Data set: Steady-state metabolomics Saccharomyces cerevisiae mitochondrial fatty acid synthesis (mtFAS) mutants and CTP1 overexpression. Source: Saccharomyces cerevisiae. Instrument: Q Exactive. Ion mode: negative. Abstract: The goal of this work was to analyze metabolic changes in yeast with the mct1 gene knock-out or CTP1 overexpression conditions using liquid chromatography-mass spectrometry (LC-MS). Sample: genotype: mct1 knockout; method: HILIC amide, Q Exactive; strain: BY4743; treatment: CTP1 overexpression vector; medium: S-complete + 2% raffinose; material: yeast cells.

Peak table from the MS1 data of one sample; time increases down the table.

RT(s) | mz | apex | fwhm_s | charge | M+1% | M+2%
110 | 420.250 | 4.5e6 | 2 | - | - | -
110 | 390.240 | 3.8e6 | 3 | - | - | -
110 | 310.202 | 3.2e6 | 4 | - | - | -
110 | 341.270 | 7.7e6 | 4 | 1 | 27 | -
110 | 413.124 | 3.6e6 | 3 | 1 | 41 | -
110 | 417.322 | 3.5e6 | 2 | - | - | -
111 | 223.028 | 1.6e7 | 4 | - | - | -
111 | 239.060 | 8.3e6 | 4 | - | - | -
111 | 224.028 | 3.3e6 | 2 | - | - | -
111 | 284.223 | 3.1e6 | 3 | - | - | -
111 | 147.068 | 1.3e7 | 1 | - | - | -
111 | 267.196 | 1.3e7 | 3 | 1 | 20 | -
111 | 186.079 | 1.2e7 | 1 | - | - | -
111 | 124.052 | 1.2e7 | 1 | - | - | -
111 | 92.026 | 9.5e6 | 1 | - | - | -
111 | 122.036 | 9.0e6 | 2 | - | - | -
111 | 318.255 | 8.9e6 | 1 | - | - | -
111 | 175.063 | 7.9e6 | 2 | - | - | -
111 | 90.010 | 7.8e6 | 1 | - | - | -
111 | 183.068 | 7.7e6 | 1 | - | - | -
111 | 534.082 | 7.5e6 | 2 | - | - | -
111 | 196.063 | 5.8e6 | 1 | - | - | -
111 | 292.228 | 4.6e6 | 2 | - | - | -
111 | 251.202 | 3.9e6 | 4 | - | - | -
111 | 312.218 | 3.5e6 | 3 | - | - | -
111 | 287.223 | 3.2e6 | 2 | - | - | -
111 | 229.085 | 3.0e6 | 3 | - | - | -
111 | 240.101 | 2.8e6 | 3 | - | - | -
112 | 171.103 | 7.0e6 | 4 | - | - | -
112 | 286.211 | 2.9e6 | 3 | - | - | -
112 | 241.217 | 4.4e6 | 5 | - | - | -
112 | 253.196 | 4.3e6 | 4 | - | - | -
112 | 340.228 | 5.8e6 | 4 | 1 | 32 | -
112 | 265.148 | 3.1e6 | 3 | - | - | -
112 | 393.241 | 2.7e6 | 2 | - | - | -
113 | 239.202 | 1.4e7 | 3 | 1 | 13 | -
113 | 279.123 | 7.5e6 | 5 | 1 | 19 | -
113 | 74.160 | 7.2e6 | 4 | - | - | -
113 | 133.066 | 4.3e6 | 4 | - | - | -
113 | 431.301 | 3.8e6 | 4 | - | - | -
113 | 389.291 | 3.4e6 | 4 | - | - | -
113 | 337.169 | 3.4e6 | 3 | - | - | -
113 | 74.159 | 3.2e6 | 3 | - | - | -
113 | 74.272 | 3.0e6 | 3 | - | - | -
113 | 379.216 | 1.2e7 | 2 | - | - | -
113 | 641.406 | 9.3e6 | 2 | 1 | 31 | -
113 | 159.082 | 7.0e6 | 4 | - | - | -
113 | 727.443 | 6.3e6 | 3 | 1 | 44 | -
113 | 653.301 | 5.7e6 | 2 | - | - | -
113 | 395.211 | 4.5e6 | 2 | - | - | -
113 | 493.244 | 4.4e6 | 3 | 1 | 35 | -
113 | 477.181 | 4.0e6 | 4 | - | - | -
113 | 326.147 | 3.6e6 | 3 | - | - | -
113 | 558.284 | 3.4e6 | 1 | - | - | -
113 | 683.416 | 3.2e6 | 5 | - | - | -
113 | 547.060 | 2.8e6 | 1 | - | - | -
114 | 475.224 | 1.4e7 | 5 | - | - | -
114 | 458.209 | 3.7e6 | 6 | - | - | -
114 | 83.025 | 1.5e7 | 2 | - | - | -
114 | 271.228 | 8.8e6 | 4 | 1 | 22 | -
114 | 249.150 | 3.9e6 | 3 | - | - | -
115 | 253.231 | 3.9e6 | 2 | - | - | -
115 | 231.175 | 3.7e6 | 4 | - | - | -
115 | 671.312 | 1.5e7 | 2 | 1 | 34 | -
115 | 432.288 | 1.3e7 | 2 | 1 | 22 | -
115 | 335.152 | 1.2e7 | 3 | 2 | 36 | -
115 | 445.186 | 5.5e6 | 3 | - | - | -
115 | 213.186 | 4.1e6 | 3 | - | - | -
115 | 489.213 | 3.6e6 | 2 | - | - | -
115 | 472.198 | 3.2e6 | 8 | - | - | -
115 | 488.193 | 2.9e6 | 2 | - | - | -
115 | 461.182 | 2.8e6 | 3 | - | - | -
115 | 261.016 | 2.7e6 | 3 | - | - | -
115 | 84.951 | 1.3e7 | 6 | - | - | -
115 | 134.895 | 1.2e7 | 1 | - | - | -
115 | 295.228 | 1.2e7 | 7 | 1 | 20 | -
115 | 110.976 | 6.2e6 | 2 | - | - | -
115 | 126.905 | 6.0e6 | 2 | - | - | -
115 | 269.078 | 4.7e6 | 8 | - | - | -
115 | 136.892 | 3.8e6 | 1 | - | - | -
115 | 98.956 | 3.3e6 | 4 | - | - | -
115 | 227.028 | 3.2e6 | 4 | - | - | -
115 | 299.223 | 2.8e6 | 3 | - | - | -
115 | 639.405 | 4.5e6 | 3 | - | - | -
115 | 433.317 | 4.3e6 | 3 | 1 | 36 | -
115 | 110.958 | 3.5e6 | 4 | - | - | -
115 | 283.228 | 3.1e6 | 4 | - | - | -
115 | 194.906 | 3.1e6 | 1 | - | - | -
115 | 614.378 | 2.8e6 | 2 | - | - | -
116 | 421.155 | 1.2e7 | 3 | - | - | -
116 | 547.117 | 7.7e6 | 2 | - | - | -
116 | 446.204 | 5.9e6 | 4 | - | - | -
116 | 393.195 | 5.0e6 | 2 | - | - | -
116 | 547.059 | 4.4e6 | 2 | - | - | -
116 | 423.152 | 3.4e6 | 3 | - | - | -
116 | 431.184 | 1.4e7 | 4 | 1 | 20 | -
116 | 385.178 | 1.0e7 | 4 | 1 | 26 | -
116 | 355.168 | 7.7e6 | 4 | 1 | 20 | -
116 | 613.374 | 5.7e6 | 2 | - | - | -
116 | 82.030 | 4.7e6 | 4 | - | - | -
117 | 243.196 | 9.9e6 | 4 | - | - | -
118 | 90.010 | 1.6e7 | 2 | - | - | -
118 | 403.189 | 1.5e7 | 3 | 1 | 21 | -
118 | 116.026 | 1.1e7 | 3 | 1 | 8 | -
118 | 122.036 | 1.1e7 | 2 | - | - | -
118 | 547.117 | 8.2e6 | 1 | - | - | -
118 | 93.010 | 7.6e6 | 2 | - | - | -
118 | 120.021 | 6.8e6 | 1 | - | - | -
118 | 513.122 | 6.2e6 | 1 | - | - | -
118 | 147.032 | 5.5e6 | 2 | - | - | -
118 | 82.030 | 5.1e6 | 2 | - | - | -
118 | 117.021 | 4.5e6 | 1 | - | - | -
118 | 108.021 | 4.2e6 | 2 | - | - | -
118 | 159.031 | 4.2e6 | 2 | - | - | -
118 | 170.047 | 3.5e6 | 3 | - | - | -
118 | 141.021 | 3.2e6 | 2 | - | - | -
118 | 284.223 | 3.2e6 | 4 | - | - | -
118 | 99.020 | 3.1e6 | 3 | - | - | -
118 | 221.155 | 1.2e7 | 4 | 1 | 15 | -
118 | 326.093 | 4.6e6 | 6 | 1 | 26 | -
118 | 457.150 | 3.3e6 | 3 | - | - | -
118 | 129.056 | 5.2e6 | 5 | - | - | -
118 | 323.223 | 3.6e6 | 4 | - | - | -
119 | 282.104 | 9.1e6 | 4 | 1 | 25 | -
120 | 82.954 | 1.3e7 | 2 | - | - | -
120 | 136.892 | 6.3e6 | 1 | - | - | -
120 | 179.072 | 4.0e6 | 4 | - | - | -
120 | 365.164 | 3.9e6 | 4 | - | - | -
120 | 285.243 | 9.1e6 | 4 | 1 | 21 | -
120 | 223.061 | 9.0e6 | 4 | 1 | 12 | -
120 | 173.118 | 3.9e6 | 3 | - | - | -
120 | 121.030 | 3.3e6 | 2 | - | - | -
120 | 255.197 | 2.9e6 | 4 | - | - | -
120 | 489.213 | 4.2e6 | 4 | 1 | 29 | -
120 | 202.088 | 3.2e6 | 3 | - | - | -
120 | 343.285 | 2.9e6 | 7 | 1 | 23 | -
121 | 82.030 | 5.9e6 | 3 | - | - | -
121 | 117.021 | 5.5e6 | 1 | - | - | -
121 | 141.021 | 4.3e6 | 1 | - | - | -
121 | 165.078 | 2.9e6 | 11 | - | - | -
122 | 82.954 | 8.9e6 | 4 | - | - | -
122 | 241.181 | 4.4e6 | 4 | 1 | 20 | -
122 | 389.291 | 2.8e6 | 3 | - | - | -
123 | 209.155 | 5.7e6 | 4 | - | - | -
123 | 205.073 | 3.5e6 | 11 | - | - | -
123 | 155.037 | 9.5e6 | 4 | - | - | -
123 | 159.031 | 6.5e6 | 3 | - | - | -
123 | 170.047 | 5.6e6 | 2 | - | - | -
123 | 141.021 | 4.7e6 | 2 | - | - | -
123 | 131.045 | 3.6e6 | 4 | - | - | -
123 | 130.046 | 3.4e6 | 5 | - | - | -
123 | 106.045 | 3.2e6 | 2 | - | - | -
123 | 157.124 | 1.0e7 | 3 | 1 | 8 | -
123 | 144.046 | 5.8e6 | 2 | - | - | -
123 | 509.288 | 3.9e6 | 4 | 1 | 24 | -
124 | 225.089 | 1.3e7 | 3 | 1 | 10 | 7
124 | 187.134 | 1.2e7 | 3 | 1 | 9 | -
124 | 237.089 | 8.6e6 | 2 | - | - | -
124 | 211.074 | 7.4e6 | 2 | - | - | -
124 | 252.100 | 5.8e6 | 2 | - | - | -
124 | 214.074 | 5.7e6 | 6 | - | - | -
124 | 168.103 | 4.5e6 | 4 | - | - | -
124 | 264.100 | 4.1e6 | 2 | - | - | -
124 | 251.105 | 3.5e6 | 4 | - | - | -
124 | 255.100 | 3.3e6 | 2 | - | - | -
124 | 160.063 | 3.1e6 | 3 | - | - | -
124 | 226.074 | 3.1e6 | 2 | - | - | -
124 | 238.085 | 3.0e6 | 2 | - | - | -
124 | 243.100 | 3.0e6 | 6 | - | - | -
124 | 278.117 | 2.9e6 | 4 | - | - | -
124 | 172.052 | 2.9e6 | 6 | - | - | -
124 | 187.074 | 2.9e6 | 2 | - | - | -
124 | 158.056 | 2.9e6 | 3 | - | - | -
124 | 134.895 | 9.5e6 | 1 | - | - | -
124 | 431.258 | 3.3e6 | 3 | 1 | 28 | -
125 | 315.100 | 1.2e7 | 3 | 1 | 18 | -
125 | 257.212 | 7.6e6 | 4 | 1 | 19 | -
125 | 427.322 | 7.0e6 | 3 | 1 | 38 | -
125 | 481.257 | 3.8e6 | 3 | 1 | 26 | -
125 | 297.161 | 2.8e6 | 3 | - | - | -
125 | 133.052 | 1.6e7 | 7 | - | - | -
125 | 186.079 | 1.5e7 | 3 | 1 | 8 | -
125 | 147.068 | 1.5e7 | 12 | 1 | 8 | -
125 | 124.052 | 1.3e7 | 6 | 1 | 6 | -
125 | 92.026 | 1.3e7 | 4 | - | - | -
125 | 198.079 | 1.3e7 | 10 | - | - | -
125 | 213.089 | 1.2e7 | 6 | 1 | 11 | -
125 | 146.036 | 1.0e7 | 4 | - | - | -
125 | 107.025 | 9.1e6 | 4 | - | - | -
125 | 184.063 | 9.0e6 | 3 | - | - | -
125 | 196.063 | 8.2e6 | 4 | - | - | -
125 | 173.047 | 8.2e6 | 3 | - | - | -
125 | 175.063 | 7.7e6 | 11 | - | - | -
125 | 96.057 | 7.4e6 | 9 | - | - | -
125 | 200.094 | 7.3e6 | 6 | - | - | -
125 | 149.047 | 6.9e6 | 6 | - | - | -
125 | 185.083 | 6.9e6 | 12 | - | - | -
125 | 161.083 | 6.8e6 | 12 | - | - | -
125 | 169.052 | 6.8e6 | 6 | - | - | -
125 | 182.047 | 6.7e6 | 3 | - | - | -
